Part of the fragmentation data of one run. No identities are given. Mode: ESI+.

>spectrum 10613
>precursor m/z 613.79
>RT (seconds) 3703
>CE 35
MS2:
187.28 [26]
394.26 [31]
456.00 [100]
493.48 [17]
566.49 [9]
569.50 [49]
595.90 [62]
$$$$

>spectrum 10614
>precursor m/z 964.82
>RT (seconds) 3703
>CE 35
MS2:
802.48 [46]
903.51 [100]
947.81 [97]
$$$$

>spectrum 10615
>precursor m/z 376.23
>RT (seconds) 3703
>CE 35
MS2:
131.11 [12]
165.83 [6]
205.02 [21]
215.21 [23]
267.25 [4]
287.23 [14]
295.15 [8]
309.15 [7]
327.11 [16]
340.96 [100]
358.28 [83]
359.01 [3]
362.05 [7]
$$$$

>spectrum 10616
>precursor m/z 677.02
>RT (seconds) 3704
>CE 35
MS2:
267.05 [14]
341.18 [17]
373.90 [14]
415.43 [34]
433.46 [28]
456.14 [43]
605.60 [32]
638.92 [44]
639.92 [13]
641.39 [13]
650.26 [15]
659.60 [100]
$$$$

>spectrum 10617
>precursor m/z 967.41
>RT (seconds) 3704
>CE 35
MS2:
896.16 [100]
$$$$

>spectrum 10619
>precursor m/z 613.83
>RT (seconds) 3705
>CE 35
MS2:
280.95 [27]
464.90 [43]
505.82 [17]
514.98 [100]
521.55 [50]
538.60 [14]
576.92 [92]
594.13 [17]
595.67 [36]
$$$$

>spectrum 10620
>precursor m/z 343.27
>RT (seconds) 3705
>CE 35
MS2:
123.14 [2]
126.95 [4]
170.99 [4]
173.14 [2]
186.98 [3]
210.30 [3]
284.22 [5]
297.27 [7]
302.12 [2]
307.40 [12]
325.23 [100]
$$$$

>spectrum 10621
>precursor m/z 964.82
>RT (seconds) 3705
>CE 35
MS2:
749.38 [95]
918.14 [83]
942.09 [100]
$$$$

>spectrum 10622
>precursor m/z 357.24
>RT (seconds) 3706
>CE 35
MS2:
135.14 [2]
211.28 [2]
213.22 [4]
217.41 [2]
246.14 [3]
290.14 [2]
303.45 [2]
307.70 [3]
321.19 [5]
337.42 [2]
339.27 [100]
340.28 [6]
347.81 [2]
$$$$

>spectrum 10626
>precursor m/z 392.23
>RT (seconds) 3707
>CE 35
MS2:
113.84 [17]
129.21 [11]
150.04 [52]
150.85 [5]
152.91 [16]
166.97 [99]
167.86 [24]
172.91 [7]
187.41 [6]
190.90 [9]
207.12 [16]
214.25 [21]
232.94 [12]
252.63 [5]
269.30 [12]
274.41 [12]
279.00 [14]
279.97 [25]
282.63 [57]
307.16 [12]
324.80 [15]
329.02 [25]
343.40 [24]
357.02 [20]
374.94 [100]
$$$$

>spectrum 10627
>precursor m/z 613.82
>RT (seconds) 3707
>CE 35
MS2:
270.99 [46]
356.90 [62]
442.34 [64]
476.63 [100]
481.50 [39]
497.62 [30]
$$$$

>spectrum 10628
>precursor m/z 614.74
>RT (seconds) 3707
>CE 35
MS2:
597.50 [100]
$$$$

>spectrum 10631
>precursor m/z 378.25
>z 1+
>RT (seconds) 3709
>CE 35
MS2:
118.93 [47]
121.21 [19]
123.46 [15]
129.12 [22]
131.06 [10]
193.18 [42]
261.19 [18]
289.08 [21]
295.18 [40]
304.15 [16]
343.00 [62]
347.40 [100]
348.06 [48]
360.19 [59]
361.26 [35]
$$$$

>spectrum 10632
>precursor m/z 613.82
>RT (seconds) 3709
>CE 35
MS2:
194.80 [11]
222.07 [20]
337.09 [51]
409.97 [10]
422.40 [24]
471.31 [9]
478.90 [12]
480.26 [25]
498.95 [14]
552.31 [11]
562.76 [25]
567.38 [100]
577.14 [37]
578.06 [21]
594.70 [11]
595.33 [13]
597.55 [6]
$$$$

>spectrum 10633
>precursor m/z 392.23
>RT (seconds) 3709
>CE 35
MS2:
132.99 [18]
141.07 [14]
148.96 [62]
149.95 [14]
159.29 [9]
168.37 [10]
197.36 [16]
206.90 [18]
215.25 [19]
278.32 [10]
278.95 [62]
279.88 [100]
306.09 [49]
325.65 [51]
343.25 [94]
356.39 [9]
357.25 [83]
374.86 [57]
375.59 [34]
$$$$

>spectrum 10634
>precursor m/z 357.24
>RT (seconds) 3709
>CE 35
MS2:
171.08 [3]
186.99 [3]
215.00 [5]
231.12 [6]
253.17 [2]
259.30 [5]
264.70 [2]
288.10 [4]
290.12 [5]
295.36 [3]
299.35 [2]
315.68 [14]
316.63 [2]
321.38 [3]
323.26 [3]
325.52 [6]
334.11 [6]
339.23 [100]
340.35 [5]
$$$$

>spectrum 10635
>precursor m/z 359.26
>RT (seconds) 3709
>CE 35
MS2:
159.02 [4]
163.07 [3]
197.06 [3]
227.04 [3]
229.16 [2]
245.53 [2]
251.14 [8]
264.89 [2]
309.92 [16]
314.50 [4]
316.06 [7]
318.00 [11]
323.20 [7]
324.14 [8]
328.12 [4]
329.30 [3]
336.09 [3]
339.18 [12]
341.22 [100]
341.87 [2]
342.70 [3]
347.14 [6]
$$$$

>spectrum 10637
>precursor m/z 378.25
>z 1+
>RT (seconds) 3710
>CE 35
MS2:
113.10 [7]
126.92 [10]
132.52 [26]
141.03 [9]
145.10 [6]
149.12 [9]
150.19 [8]
159.09 [11]
161.12 [62]
175.48 [8]
177.09 [15]
224.97 [8]
281.25 [14]
289.12 [41]
291.13 [15]
306.14 [23]
329.51 [8]
332.33 [9]
333.68 [8]
336.63 [24]
342.37 [20]
342.98 [100]
359.95 [43]
361.16 [24]
$$$$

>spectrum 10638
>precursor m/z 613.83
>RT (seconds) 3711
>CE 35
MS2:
332.54 [68]
481.26 [54]
523.62 [100]
529.86 [13]
561.00 [25]
596.35 [38]
$$$$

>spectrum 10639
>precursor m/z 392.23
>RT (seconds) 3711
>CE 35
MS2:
121.07 [25]
123.06 [9]
126.95 [30]
132.85 [29]
137.14 [27]
144.78 [19]
148.85 [61]
149.97 [75]
152.98 [19]
165.10 [19]
167.09 [27]
167.94 [39]
195.17 [22]
213.15 [23]
237.11 [15]
247.24 [21]
251.91 [38]
261.32 [37]
262.99 [22]
279.03 [62]
280.04 [89]
280.97 [49]
292.10 [20]
311.42 [24]
318.18 [11]
328.07 [12]
333.11 [45]
335.09 [26]
343.31 [14]
351.01 [22]
352.75 [60]
354.98 [30]
356.87 [31]
360.95 [10]
374.43 [100]
375.10 [11]
$$$$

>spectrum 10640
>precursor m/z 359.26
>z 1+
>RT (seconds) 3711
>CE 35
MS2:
205.22 [3]
251.33 [18]
265.27 [6]
267.20 [5]
276.29 [2]
296.10 [10]
305.34 [3]
323.21 [27]
341.27 [100]
$$$$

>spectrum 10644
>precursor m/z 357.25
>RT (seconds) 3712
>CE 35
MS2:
106.18 [5]
223.22 [2]
263.08 [3]
285.00 [2]
316.04 [6]
321.23 [12]
339.35 [100]
$$$$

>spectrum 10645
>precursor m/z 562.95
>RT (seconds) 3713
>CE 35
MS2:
432.21 [92]
482.17 [24]
501.59 [46]
508.83 [30]
517.33 [14]
519.15 [41]
526.81 [22]
527.96 [49]
544.41 [100]
$$$$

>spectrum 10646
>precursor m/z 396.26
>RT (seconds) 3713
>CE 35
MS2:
115.00 [63]
146.88 [24]
167.10 [10]
185.40 [10]
192.95 [15]
198.97 [8]
227.30 [25]
252.24 [23]
266.44 [7]
321.81 [21]
322.56 [26]
326.64 [25]
336.98 [8]
351.18 [17]
355.22 [54]
360.40 [21]
364.19 [6]
378.31 [100]
379.34 [68]
396.42 [19]
$$$$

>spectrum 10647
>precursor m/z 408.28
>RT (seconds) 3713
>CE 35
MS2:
121.11 [16]
133.03 [15]
147.16 [20]
238.22 [10]
281.05 [18]
286.72 [14]
300.89 [9]
364.64 [26]
390.47 [46]
391.23 [100]
$$$$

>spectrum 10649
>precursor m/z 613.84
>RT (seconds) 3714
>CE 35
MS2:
477.99 [68]
498.59 [52]
516.22 [32]
524.02 [46]
576.11 [21]
595.58 [100]
596.28 [61]
$$$$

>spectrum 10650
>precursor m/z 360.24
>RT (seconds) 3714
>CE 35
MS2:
106.73 [29]
137.09 [14]
140.80 [20]
158.52 [14]
159.15 [15]
167.16 [7]
173.94 [14]
183.09 [28]
193.04 [34]
204.04 [22]
213.00 [12]
223.17 [24]
225.06 [12]
241.01 [36]
247.14 [23]
249.22 [12]
250.87 [10]
252.37 [6]
260.43 [18]
265.00 [42]
271.55 [9]
275.14 [13]
289.17 [24]
293.27 [31]
300.29 [14]
307.13 [29]
311.10 [52]
318.95 [22]
324.88 [100]
328.98 [7]
341.71 [82]
342.60 [44]
343.27 [31]
360.01 [34]
$$$$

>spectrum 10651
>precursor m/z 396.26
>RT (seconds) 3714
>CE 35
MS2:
188.90 [24]
200.99 [81]
224.34 [10]
229.04 [12]
253.26 [65]
254.34 [16]
270.00 [15]
289.68 [12]
293.42 [18]
336.71 [42]
340.91 [24]
350.15 [15]
360.14 [22]
361.02 [20]
378.34 [100]
386.67 [68]
$$$$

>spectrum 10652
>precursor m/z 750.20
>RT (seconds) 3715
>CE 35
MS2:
446.04 [49]
566.40 [51]
607.55 [100]
632.02 [33]
663.53 [61]
714.97 [18]
$$$$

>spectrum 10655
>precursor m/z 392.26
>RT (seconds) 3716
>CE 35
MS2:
127.17 [6]
131.30 [12]
140.94 [12]
145.04 [10]
147.09 [15]
149.03 [62]
149.94 [17]
161.16 [22]
167.03 [94]
171.03 [15]
186.65 [6]
194.83 [7]
206.90 [9]
219.40 [24]
229.04 [10]
232.23 [17]
234.20 [9]
244.35 [14]
260.10 [5]
261.66 [19]
278.61 [41]
279.95 [58]
291.44 [8]
310.98 [26]
315.35 [10]
318.31 [9]
319.90 [11]
327.06 [10]
334.29 [31]
343.28 [37]
356.46 [37]
357.24 [21]
374.74 [100]
$$$$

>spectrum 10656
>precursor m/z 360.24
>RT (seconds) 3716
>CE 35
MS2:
113.03 [11]
120.95 [12]
140.91 [5]
183.14 [8]
193.03 [10]
205.79 [6]
231.23 [12]
237.13 [44]
241.77 [14]
249.06 [4]
252.40 [16]
275.12 [31]
279.15 [10]
283.04 [6]
289.20 [35]
297.15 [18]
306.99 [15]
311.43 [16]
319.08 [21]
324.50 [100]
342.15 [36]
343.11 [13]
$$$$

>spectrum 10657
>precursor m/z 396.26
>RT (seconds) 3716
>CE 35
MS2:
378.28 [100]
$$$$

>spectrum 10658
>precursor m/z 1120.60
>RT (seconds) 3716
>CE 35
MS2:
778.17 [26]
877.76 [51]
919.04 [43]
1073.27 [100]
1103.39 [20]
$$$$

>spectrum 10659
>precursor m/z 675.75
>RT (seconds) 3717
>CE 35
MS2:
501.45 [100]
$$$$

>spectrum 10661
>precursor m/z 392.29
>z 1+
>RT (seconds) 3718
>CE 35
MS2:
123.07 [5]
126.90 [5]
137.10 [15]
146.87 [6]
148.90 [100]
150.02 [36]
155.13 [5]
155.88 [8]
156.97 [17]
167.09 [81]
168.01 [18]
169.33 [32]
171.23 [18]
186.91 [9]
195.15 [6]
200.88 [10]
209.03 [7]
247.38 [9]
257.75 [27]
260.24 [16]
261.91 [24]
266.19 [24]
278.80 [23]
280.08 [43]
290.14 [11]
304.19 [5]
307.08 [7]
324.94 [27]
333.07 [5]
343.27 [7]
343.92 [12]
347.43 [26]
356.07 [14]
357.17 [17]
374.27 [5]
375.03 [11]
$$$$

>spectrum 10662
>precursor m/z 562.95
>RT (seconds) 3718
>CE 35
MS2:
210.98 [16]
293.20 [14]
377.31 [12]
400.12 [69]
408.82 [67]
420.10 [23]
464.25 [15]
473.51 [94]
495.81 [9]
498.09 [26]
503.53 [15]
514.31 [59]
515.79 [68]
527.35 [16]
539.80 [100]
544.39 [83]
545.32 [69]
$$$$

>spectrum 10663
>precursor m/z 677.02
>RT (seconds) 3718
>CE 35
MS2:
415.19 [26]
418.18 [34]
584.93 [35]
594.12 [35]
617.14 [47]
652.39 [28]
658.54 [100]
$$$$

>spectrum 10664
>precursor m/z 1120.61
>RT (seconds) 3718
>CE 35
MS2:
635.91 [43]
878.65 [93]
1065.72 [100]
1081.47 [72]
$$$$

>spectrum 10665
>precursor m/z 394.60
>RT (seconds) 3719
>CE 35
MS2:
168.98 [42]
176.99 [52]
181.05 [31]
185.09 [23]
235.05 [45]
254.23 [25]
293.23 [45]
307.28 [36]
309.30 [52]
332.45 [33]
340.81 [38]
344.06 [100]
362.53 [31]
376.22 [39]
377.31 [94]
394.41 [81]
$$$$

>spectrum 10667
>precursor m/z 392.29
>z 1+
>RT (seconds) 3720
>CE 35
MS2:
134.06 [3]
139.04 [11]
149.03 [100]
150.10 [29]
152.96 [27]
167.18 [18]
168.07 [13]
178.48 [22]
193.20 [23]
201.22 [28]
240.08 [16]
260.89 [15]
261.65 [6]
278.93 [25]
280.14 [48]
303.08 [27]
315.29 [15]
323.70 [17]
327.62 [6]
339.06 [7]
343.07 [9]
360.98 [15]
372.04 [19]
374.29 [12]
$$$$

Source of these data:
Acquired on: LTQ-FT (Thermo Fisher Scientific)
Sample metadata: a blank or control run
Dataset: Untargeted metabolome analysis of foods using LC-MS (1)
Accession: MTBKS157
